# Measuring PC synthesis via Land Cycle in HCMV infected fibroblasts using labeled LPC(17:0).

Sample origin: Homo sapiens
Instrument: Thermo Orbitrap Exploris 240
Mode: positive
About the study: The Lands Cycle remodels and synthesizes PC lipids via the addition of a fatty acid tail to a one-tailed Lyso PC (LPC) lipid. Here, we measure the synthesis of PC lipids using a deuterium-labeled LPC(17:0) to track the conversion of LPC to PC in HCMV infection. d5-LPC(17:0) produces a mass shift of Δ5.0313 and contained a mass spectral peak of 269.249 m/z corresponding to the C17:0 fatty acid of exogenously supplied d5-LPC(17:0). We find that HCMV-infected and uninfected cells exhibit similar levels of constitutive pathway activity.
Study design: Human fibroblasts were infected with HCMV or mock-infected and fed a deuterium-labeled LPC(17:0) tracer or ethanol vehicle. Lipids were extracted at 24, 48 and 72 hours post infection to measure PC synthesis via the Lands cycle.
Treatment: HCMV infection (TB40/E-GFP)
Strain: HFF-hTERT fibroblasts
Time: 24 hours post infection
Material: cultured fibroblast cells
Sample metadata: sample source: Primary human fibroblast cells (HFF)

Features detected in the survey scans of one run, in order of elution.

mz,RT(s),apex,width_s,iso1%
665.569,953,5.6e4,154,-
559.493,956,6.8e4,155,-
570.457,956,5.2e4,14,-
620.494,961,1.4e5,540,-
591.459,969,5.5e5,576,-
764.573,969,5.0e5,402,-
600.520,969,3.2e5,463,-
760.584,969,3.0e5,4,-
572.437,969,2.5e5,452,-
564.431,969,2.5e5,570,-
644.573,969,2.1e5,346,-
616.463,969,2.1e5,469,33
586.452,969,2.0e5,456,-
750.558,969,2.0e5,7,-
712.644,969,1.9e5,193,-
878.816,969,1.7e5,4,86
484.384,969,1.6e5,501,-
904.831,969,1.6e5,6,-
810.754,969,1.4e5,67,54
988.925,969,1.3e5,4,-
906.847,969,1.2e5,3,-
642.342,969,1.2e5,276,-
849.772,969,1.2e5,3,-
962.910,969,1.1e5,5,-
509.456,969,1.1e5,6,-
565.566,969,1.1e5,16,46
482.428,969,9.6e4,3,-
935.881,969,9.5e4,8,-
663.611,969,8.9e4,37,-
838.784,969,8.9e4,4,-
681.483,969,8.3e4,7,-
720.410,969,8.0e4,19,-
852.800,969,7.6e4,7,-
895.756,969,7.5e4,12,-
766.580,969,7.2e4,35,-
955.851,969,7.0e4,2,-
947.882,969,6.5e4,15,-
399.338,969,6.4e4,33,-
769.673,969,6.4e4,13,-
930.847,969,6.3e4,6,-
